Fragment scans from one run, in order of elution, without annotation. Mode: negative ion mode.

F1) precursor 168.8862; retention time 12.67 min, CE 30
61.9871[10%] | 122.8931[100%]

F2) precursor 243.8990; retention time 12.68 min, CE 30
61.9870[100%] | 103.9192[5%] | 105.9234[2%] | 149.9122[2%] | 151.9150[4%] | 197.9061[43%] | 213.9164[2%] | 214.9050[3%] | 215.9203[7%] | 243.8995[42%]

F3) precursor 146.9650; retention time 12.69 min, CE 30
61.9870[100%]

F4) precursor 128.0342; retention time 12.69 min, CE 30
99.4648[2%] | 114.0570[2%] | 117.8936[2%] | 128.0342[100%]

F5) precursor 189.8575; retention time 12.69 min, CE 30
61.9870[14%] | 143.8642[100%] | 161.8749[47%] | 189.8575[16%]

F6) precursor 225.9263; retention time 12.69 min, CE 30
61.9870[100%] | 225.9264[61%]

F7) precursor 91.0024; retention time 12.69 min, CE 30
51.6676[98%] | 64.9959[84%] | 69.1319[100%]

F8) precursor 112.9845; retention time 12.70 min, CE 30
68.9945[100%] | 111.3586[78%]

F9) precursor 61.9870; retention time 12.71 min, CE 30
61.9870[100%]

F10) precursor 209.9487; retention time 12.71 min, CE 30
61.9870[100%] | 209.9487[75%]

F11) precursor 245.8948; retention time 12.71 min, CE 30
61.9871[100%] | 153.1695[1%] | 199.9014[41%] | 245.8951[40%]

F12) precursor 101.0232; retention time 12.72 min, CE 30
51.0095[18%] | 59.0125[24%] | 73.0283[100%] | 101.0230[27%]

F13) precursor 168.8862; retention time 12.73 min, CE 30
61.9870[9%] | 122.8931[100%] | 122.9149[1%]

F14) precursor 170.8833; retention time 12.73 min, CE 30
61.9870[8%] | 122.8929[2%] | 124.8901[100%]

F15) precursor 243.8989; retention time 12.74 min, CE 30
61.9870[100%] | 103.9192[4%] | 149.9123[2%] | 151.9145[3%] | 197.9060[44%] | 215.9199[5%] | 243.8993[41%]

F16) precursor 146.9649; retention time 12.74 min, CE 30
61.9870[100%]

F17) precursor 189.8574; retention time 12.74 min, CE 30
61.9870[15%] | 143.8642[100%] | 161.8749[43%] | 189.8576[14%]

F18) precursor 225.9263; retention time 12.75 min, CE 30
61.9870[100%] | 225.9265[62%]

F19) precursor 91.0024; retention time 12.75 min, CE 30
53.0236[73%] | 57.9304[75%] | 58.0414[80%] | 58.9673[72%] | 59.0864[81%] | 60.0084[100%] | 63.0914[76%] | 77.1042[88%] | 77.9024[90%] | 86.8700[78%]

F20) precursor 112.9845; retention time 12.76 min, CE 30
65.7902[37%] | 68.9946[100%] | 71.5416[36%] | 78.8730[43%] | 86.0396[39%]

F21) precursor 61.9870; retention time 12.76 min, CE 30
61.9870[100%]

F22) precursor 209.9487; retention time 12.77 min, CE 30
52.4860[1%] | 61.9870[100%] | 209.9487[82%]

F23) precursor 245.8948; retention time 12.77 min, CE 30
60.4429[1%] | 60.8164[1%] | 61.9870[100%] | 85.3045[1%] | 124.1966[1%] | 146.7242[1%] | 199.9015[36%] | 220.5247[2%] | 245.8950[44%]

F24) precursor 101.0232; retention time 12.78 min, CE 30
59.0126[57%] | 73.0281[97%] | 75.9973[48%] | 101.0232[100%]

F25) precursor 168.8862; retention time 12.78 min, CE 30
61.9870[10%] | 122.8931[100%] | 122.9154[1%]

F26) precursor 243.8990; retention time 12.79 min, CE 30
61.9870[100%] | 103.9191[5%] | 151.9148[4%] | 197.9060[45%] | 215.9197[4%] | 243.8993[40%]

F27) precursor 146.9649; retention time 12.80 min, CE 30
61.9870[100%]

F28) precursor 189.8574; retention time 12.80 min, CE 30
61.9870[16%] | 143.8642[100%] | 161.8749[50%] | 189.8575[14%]

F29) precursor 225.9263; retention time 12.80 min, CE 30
61.9870[100%] | 225.9264[68%]

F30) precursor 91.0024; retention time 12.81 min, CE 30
54.1605[100%] | 56.7603[99%]

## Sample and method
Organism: Arabidopsis thaliana
MS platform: Thermo Q Exactive HF hybrid Orbitrap
Method: HILIC amide, negative mode
Material: plant tissue
Study: Arabidopsis Nit1 knockout metabolomics
Accession: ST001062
